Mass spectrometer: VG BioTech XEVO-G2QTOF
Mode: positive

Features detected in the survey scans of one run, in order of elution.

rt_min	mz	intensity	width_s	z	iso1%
3.86	404.230	2.6e2	1	-	-
3.87	318.138	4.1e2	1	-	-
3.87	128.951	4.0e2	2	-	-
3.88	279.092	3.2e2	0	-	-
3.88	154.990	2.7e2	2	-	-
3.89	199.988	3.2e2	1	-	-
3.89	171.994	2.7e2	1	-	-
3.90	158.003	4.4e2	1	-	-
3.90	235.184	3.2e2	3	-	-
3.90	207.066	3.0e2	2	-	-
3.91	587.172	3.3e2	1	-	-
3.91	112.017	3.3e2	1	-	-
3.93	169.125	2.7e2	1	-	-
3.94	182.985	4.3e2	1	-	-
3.94	199.984	2.9e2	1	-	-
3.95	159.966	3.3e2	2	-	-
3.95	112.018	2.8e2	2	-	-
3.95	158.004	3.3e2	1	-	-
3.96	199.988	2.8e2	3	-	-
3.96	158.002	3.9e2	2	-	-
3.96	207.065	2.9e2	2	-	-
3.98	112.016	2.8e2	1	-	-
3.98	440.121	3.9e2	1	-	-
3.99	113.963	3.6e2	1	-	-
3.99	208.144	5.7e2	1	-	-
3.99	279.094	3.4e2	1	-	-
3.99	425.164	3.7e2	1	1	36
3.99	826.310	2.8e2	1	-	-
3.99	206.053	4.5e2	1	-	-
4.00	208.141	6.3e2	1	-	-
4.00	149.097	4.2e2	2	-	-
4.00	182.987	4.2e2	1	-	-
4.00	147.116	6.1e2	1	-	-
4.00	107.085	4.9e2	1	-	-
4.00	161.076	2.7e2	1	-	-
4.00	206.050	5.5e2	1	-	-
4.01	167.105	4.2e2	1	-	-
4.01	151.075	3.8e2	2	-	-
4.01	179.143	2.9e2	1	-	-
4.01	123.080	4.7e2	1	-	-
4.01	145.054	3.1e2	1	-	-
4.01	441.117	2.7e2	3	-	-
4.01	166.131	3.7e2	0	-	-
4.01	147.119	4.2e2	2	-	-
4.02	161.080	3.2e2	1	-	-
4.02	425.164	2.7e2	1	-	-
4.02	208.143	6.0e2	1	-	-
4.02	223.135	5.5e2	2	-	-
4.02	147.116	3.4e2	1	-	-
4.02	177.050	2.8e2	2	-	-
4.02	182.985	2.7e2	2	-	-
4.03	440.117	3.7e2	1	-	-
4.03	141.959	5.3e2	4	-	-
4.04	154.991	3.4e2	2	-	-
4.05	219.103	4.7e2	2	-	-
4.06	158.003	3.8e2	2	-	-
4.06	128.951	3.1e2	3	-	-
4.06	279.099	3.0e2	1	-	-
4.06	169.978	3.0e2	1	-	-
4.06	112.018	3.6e2	1	-	-
4.07	231.053	2.8e2	1	-	-
4.07	207.071	4.3e2	1	-	-
4.07	369.118	3.6e2	1	-	-
4.08	207.066	3.8e2	3	-	-
4.08	206.081	2.9e2	1	-	-
4.09	199.990	4.6e2	4	-	-
4.12	171.993	2.7e2	3	-	-
4.12	171.148	2.7e2	2	-	-
4.12	182.985	4.8e2	4	-	-
4.12	130.006	2.8e2	3	-	-
4.13	112.016	3.7e2	4	-	-
4.13	141.962	3.6e2	1	-	-
4.13	159.965	2.9e2	1	-	-
4.13	207.138	3.4e2	1	-	-
4.14	112.019	3.3e2	1	-	-
4.15	141.958	4.2e2	3	-	-
4.15	209.117	3.0e2	1	-	-
4.15	325.111	3.0e2	2	-	-
4.16	199.987	3.1e2	1	-	-
4.16	347.127	3.4e2	2	1	31
4.16	355.116	4.7e2	2	-	-
4.16	263.094	3.7e2	2	-	-
4.17	158.002	4.2e2	4	-	-
4.17	207.137	3.2e2	1	-	-
4.17	154.991	2.7e2	1	-	-
4.18	197.117	3.3e2	1	-	-
4.18	141.961	3.2e2	1	-	-
4.18	457.113	3.0e2	1	-	-
4.19	112.018	4.2e2	3	-	-
4.19	207.139	5.6e2	1	-	-
4.19	355.113	2.8e2	1	-	-
4.20	512.203	5.3e2	3	1	28
4.20	457.107	2.8e2	1	-	-
4.20	141.959	2.6e2	3	-	-
4.20	159.964	2.7e2	1	-	-
4.20	182.985	4.5e2	1	-	-
4.20	325.112	2.7e2	1	-	-
4.21	355.118	5.7e2	1	-	-
4.21	130.967	5.5e2	14	-	-
4.22	353.168	4.6e2	1	1	30
